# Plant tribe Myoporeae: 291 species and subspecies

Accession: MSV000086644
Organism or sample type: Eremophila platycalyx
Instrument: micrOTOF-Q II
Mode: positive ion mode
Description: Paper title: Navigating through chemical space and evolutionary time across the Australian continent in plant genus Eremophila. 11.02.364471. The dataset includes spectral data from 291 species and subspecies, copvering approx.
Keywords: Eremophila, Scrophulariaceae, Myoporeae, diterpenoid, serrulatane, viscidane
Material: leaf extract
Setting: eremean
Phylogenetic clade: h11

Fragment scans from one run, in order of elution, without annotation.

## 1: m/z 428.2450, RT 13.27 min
above 70% of base peak | 201.1258
30-70% | 95.0489	375.2161	297.1731	113.0963	315.1997	191.1437	219.1380	237.1494
10-30% | 133.0993

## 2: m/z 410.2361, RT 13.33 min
above 70% of base peak | 289.2162	253.1931	271.2043
30-70% | 123.1167
10-30% | 254.1982	159.1191	183.1155	213.1667	95.0882	272.2072

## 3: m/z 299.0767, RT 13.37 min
above 70% of base peak | 266.0573	284.0699
30-70% | 238.0608
10-30% | 267.0558	285.0641	210.1028	283.0611	133.1045	239.0650	95.0877

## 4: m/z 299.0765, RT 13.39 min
above 70% of base peak | 266.0587
30-70% | 238.0612	284.0666
10-30% | 267.0598	285.0682
below 10% | 239.0636	283.0604	255.0661	269.0389	210.0706

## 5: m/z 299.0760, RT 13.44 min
above 70% of base peak | 266.0568
30-70% | 284.0694	238.0668
10-30% | 267.0577	285.0653
below 10% | 283.0662	255.0669	143.0943	197.0458	239.0589

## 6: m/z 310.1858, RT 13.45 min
above 70% of base peak | 215.1432	109.1005	81.0698	135.1163
30-70% | 95.0851	233.1519	177.0925	145.1012	173.0985	133.1009

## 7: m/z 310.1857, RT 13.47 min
above 70% of base peak | 215.1423	81.0694	135.1155
30-70% | 233.1544	109.1007	133.1001	95.0850	145.1000	187.1498	173.0977

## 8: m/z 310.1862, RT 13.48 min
above 70% of base peak | 215.1427	81.0697	135.1163	233.1546
30-70% | 133.1012	109.1008	95.0853	187.1483	173.0956	177.0924

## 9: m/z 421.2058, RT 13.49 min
above 70% of base peak | 317.2118	299.2024
30-70% | 95.0846	253.1910	109.0998	121.1007	107.0871	271.2037	133.1002	300.2031

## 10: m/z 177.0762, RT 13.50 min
above 70% of base peak | 91.0535
30-70% | 105.0697	131.0857	116.0609	159.0780
10-30% | 117.0651	115.0537	79.0552	129.0692	160.0821

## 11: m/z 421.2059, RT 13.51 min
above 70% of base peak | 299.1995	317.2110
30-70% | 121.1017	147.1166	253.1954	107.0861
10-30% | 133.1008	243.1360	300.2063	271.2101

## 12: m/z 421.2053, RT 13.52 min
above 70% of base peak | 299.1992	317.2091
30-70% | 95.0860
10-30% | 147.1175	121.1008	133.1025	109.1017	253.1970	107.0860	300.2027

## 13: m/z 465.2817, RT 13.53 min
above 70% of base peak | 233.1544
30-70% | 215.1463	109.1005	133.1035
10-30% | 105.0684	187.1472	177.0934	147.1170	119.0831	81.0703

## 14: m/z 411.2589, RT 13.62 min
above 70% of base peak | 95.0855	109.1002
30-70% | 81.0700	123.1167	107.0839	121.1000	83.0856	149.1332	119.0872	93.0705

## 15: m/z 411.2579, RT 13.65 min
above 70% of base peak | 95.0854	109.1002
30-70% | 81.0698	135.1162	121.1004	123.1166	107.0871	149.1318	93.0697	289.2513

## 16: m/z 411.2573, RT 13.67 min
above 70% of base peak | 95.0854	109.1018
30-70% | 123.1167	81.0705	107.0853	149.1323	135.1161	163.1488	121.1009	83.0853

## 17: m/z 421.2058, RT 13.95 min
above 70% of base peak | 317.2124	135.1156	81.0697
30-70% | 95.0843	145.1005	187.1485	299.2029	107.0842	133.0993	173.0965

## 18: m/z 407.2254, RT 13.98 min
above 70% of base peak | 81.0703	109.0648
30-70% | 95.0861	107.0855	161.1325	109.1007	147.1154	121.0996	137.0954	135.1178

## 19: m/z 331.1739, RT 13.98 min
above 70% of base peak | 245.1191
10-30% | 246.1230
below 10% | 217.1213	189.0915	113.0957	71.0480	204.0771	233.1353	109.0989	187.0765

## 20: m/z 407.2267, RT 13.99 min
above 70% of base peak | 81.0697	109.0648	95.0859
30-70% | 137.0955	121.1013	107.0854	109.1011	161.1327	201.1633	135.1167

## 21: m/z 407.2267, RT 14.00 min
above 70% of base peak | 81.0700
30-70% | 95.0860	109.0651	107.0855	109.1009	137.0958	161.1322	303.2309	135.1171	133.1012

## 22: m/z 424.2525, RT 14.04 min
above 70% of base peak | 303.2322	81.0704
30-70% | 95.0843	137.0956	109.0635	285.2195	107.0853	267.2097	135.1180	123.1163

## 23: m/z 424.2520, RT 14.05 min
above 70% of base peak | 81.0692	303.2311
30-70% | 109.0648	267.2127	135.1153	95.0859	161.1314	137.0950	109.1019	285.2225

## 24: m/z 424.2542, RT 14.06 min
above 70% of base peak | 303.2313	81.0687
30-70% | 109.0649	95.0853	137.0941	161.1320	135.1158	267.2114	285.2231	107.0852

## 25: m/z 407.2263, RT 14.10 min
above 70% of base peak | 81.0697
30-70% | 95.0857	109.0650	107.0851	137.0957	161.1322	133.1008	121.1011	303.2320	135.1168

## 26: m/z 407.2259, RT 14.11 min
above 70% of base peak | 81.0696
30-70% | 95.0853	109.0647	107.0854	137.0962	161.1323	303.2320	109.1002	135.1163	121.1012

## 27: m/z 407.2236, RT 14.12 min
above 70% of base peak | 81.0695
30-70% | 95.0855	109.0650	107.0855	137.0961	161.1317	121.1011	303.2314	133.1009	109.1007

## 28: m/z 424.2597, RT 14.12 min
above 70% of base peak | 303.2310	81.0699
30-70% | 109.0656	95.0855	267.2114	107.0838	285.2210	137.0960	121.1007	135.1163

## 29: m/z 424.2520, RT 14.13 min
above 70% of base peak | 303.2310	81.0700
30-70% | 95.0864	267.2089	109.0646	285.2217	179.1422	201.1664	137.0967	121.1012

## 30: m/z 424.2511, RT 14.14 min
above 70% of base peak | 81.0695	303.2338
30-70% | 137.0953	285.2229	107.0837	95.0871	109.0654	123.1167	161.1329	135.1159

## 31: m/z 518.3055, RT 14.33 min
above 70% of base peak | 104.1070	184.0727
10-30% | 86.0944
below 10% | 121.0979	472.2957	500.3315	105.1089	258.1096	203.1253	471.2997

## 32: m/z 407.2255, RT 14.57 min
above 70% of base peak | 81.0693
30-70% | 95.0875	107.0844	109.0637	145.1009	303.2295	137.0968	123.1153	133.1007	159.1154

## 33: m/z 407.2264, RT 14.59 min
above 70% of base peak | 81.0706	95.0857	109.0650	107.0859
30-70% | 159.1158	133.1000	135.1168	303.2314	137.0984	119.0853

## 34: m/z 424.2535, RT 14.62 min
above 70% of base peak | 303.2334	81.0699
30-70% | 95.0855	109.0653	107.0860	135.1164	285.2229	267.2080	109.1022	161.1335

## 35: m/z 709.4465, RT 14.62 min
above 70% of base peak | 301.2154
30-70% | 303.2328	285.2196
10-30% | 302.2202	267.2095	321.2430	304.2336	283.2019	286.2247
below 10% | 287.2337

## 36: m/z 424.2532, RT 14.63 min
above 70% of base peak | 303.2313
30-70% | 81.0697	109.0649	285.2188	95.0867	107.0850	161.1314	133.1013
10-30% | 123.1168	173.1328

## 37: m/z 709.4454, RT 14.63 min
above 70% of base peak | 301.2154
30-70% | 303.2326	285.2231
10-30% | 302.2180	605.4557	267.2168	304.2330	321.2368
below 10% | 286.2200	287.2439

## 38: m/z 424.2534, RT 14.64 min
above 70% of base peak | 303.2331
30-70% | 81.0701	107.0853	95.0851	285.2200
10-30% | 109.0651	201.1608	137.0956	123.1168	161.1326

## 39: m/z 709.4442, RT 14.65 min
above 70% of base peak | 301.2181
30-70% | 285.2231	303.2326
10-30% | 302.2243	267.2079	286.2226	605.4550	321.2542
below 10% | 606.4551	304.2351

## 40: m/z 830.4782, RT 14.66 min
above 70% of base peak | 407.2428
10-30% | 408.2457	303.2325
below 10% | 304.2349	424.2891	426.7145	425.2742	408.3596	409.2415	410.2556

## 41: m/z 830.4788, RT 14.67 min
above 70% of base peak | 407.2413
10-30% | 408.2445	303.2309
below 10% | 409.2479	424.2665	285.2236	304.2462	301.2119	165.1266	319.2317

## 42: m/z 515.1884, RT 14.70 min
above 70% of base peak | 283.0589
10-30% | 284.0621	285.0706
below 10% | 335.1295	515.1889	251.2231	133.0970	172.1351	292.8940	184.0740

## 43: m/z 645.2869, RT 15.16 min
above 70% of base peak | 343.0814
30-70% | 81.0712	307.0659	285.2052	326.0804	267.2054	303.2312	301.2241	289.1838	339.2095

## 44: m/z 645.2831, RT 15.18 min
above 70% of base peak | 343.0739	303.2321
30-70% | 325.0731	307.0676	627.3641
10-30% | 283.0645	161.1340	326.0771	267.2142	183.1337

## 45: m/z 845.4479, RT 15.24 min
above 70% of base peak | 303.2296
30-70% | 301.2144
10-30% | 317.2091	302.2180	421.2181	304.2267	299.2019	283.2040	285.2246	319.2178

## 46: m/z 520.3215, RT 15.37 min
above 70% of base peak | 184.0728
30-70% | 104.1082
10-30% | 502.3632	86.0966
below 10% | 337.2802	233.1526	105.1120	185.0762	259.1360	125.0010

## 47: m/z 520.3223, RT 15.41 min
above 70% of base peak | 184.0747
30-70% | 104.1072
below 10% | 105.1096	502.3303	86.0953	233.1471	104.0653	273.1543	123.0978	186.0845

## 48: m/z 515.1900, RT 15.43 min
above 70% of base peak | 283.0626
30-70% | 284.0560
10-30% | 285.0699	335.1279
below 10% | 185.1413	235.1599	163.1462	462.3539	133.0984	467.3044

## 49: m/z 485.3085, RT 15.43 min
above 70% of base peak | 467.3208
30-70% | 468.3193
10-30% | 421.3080	149.1300
below 10% | 257.1798	449.3112	175.1553	215.1417	191.1939	187.1627

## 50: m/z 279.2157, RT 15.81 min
above 70% of base peak | 81.0701
30-70% | 67.0530	95.0863
10-30% | 109.0999	82.0725	93.0683	107.0894
below 10% | 68.0600	123.1150	135.0848

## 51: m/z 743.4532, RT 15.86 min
above 70% of base peak | 303.2308
30-70% | 319.2256	405.2238
10-30% | 285.2223	304.2435	301.2206	305.2336	320.2298	725.5428	406.2354

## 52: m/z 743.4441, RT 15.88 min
above 70% of base peak | 303.2301
30-70% | 405.2273	319.2270
10-30% | 304.2369	285.2194	725.4567	301.2193	320.2283	406.2303
below 10% | 286.2233

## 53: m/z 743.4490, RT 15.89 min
above 70% of base peak | 303.2298
30-70% | 319.2275	405.2289
10-30% | 285.2231	301.2135	304.2361	406.2279	320.2345
below 10% | 286.2285	267.2098

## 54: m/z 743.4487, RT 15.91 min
above 70% of base peak | 303.2332
30-70% | 319.2244
10-30% | 285.2211	405.2279	301.2128	304.2331	406.2221
below 10% | 725.4532	320.2337	268.2124

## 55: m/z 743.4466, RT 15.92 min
above 70% of base peak | 303.2306
30-70% | 319.2248	405.2255
10-30% | 285.2223	304.2322	301.2168	406.2263	725.4583	320.2291
below 10% | 302.2145

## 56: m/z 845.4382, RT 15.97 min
above 70% of base peak | 303.2299
10-30% | 304.2345	301.2172	317.2136	285.2240
below 10% | 267.2118	299.1953	423.2148	268.2087	227.1930

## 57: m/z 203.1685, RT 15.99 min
above 70% of base peak | 105.0702
30-70% | 147.1158	119.0851	91.0555	133.1012	81.0693
10-30% | 95.0841	109.1018	93.0697	67.0526

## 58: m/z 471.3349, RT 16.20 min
above 70% of base peak | 235.1696	453.3368	425.3385
30-70% | 203.1760	135.1176	407.3210	189.1642	409.3416	175.1494	149.1304

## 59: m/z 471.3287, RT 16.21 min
above 70% of base peak | 189.1636	425.3356	235.1699	135.1178
30-70% | 409.3524	203.1785	217.1537	453.3424	435.3302	187.1465

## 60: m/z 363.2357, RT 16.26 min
above 70% of base peak | 81.0694	109.0648
30-70% | 95.0860	137.0950	109.0999	133.1012	107.0834	147.1152
10-30% | 123.1168	161.1300
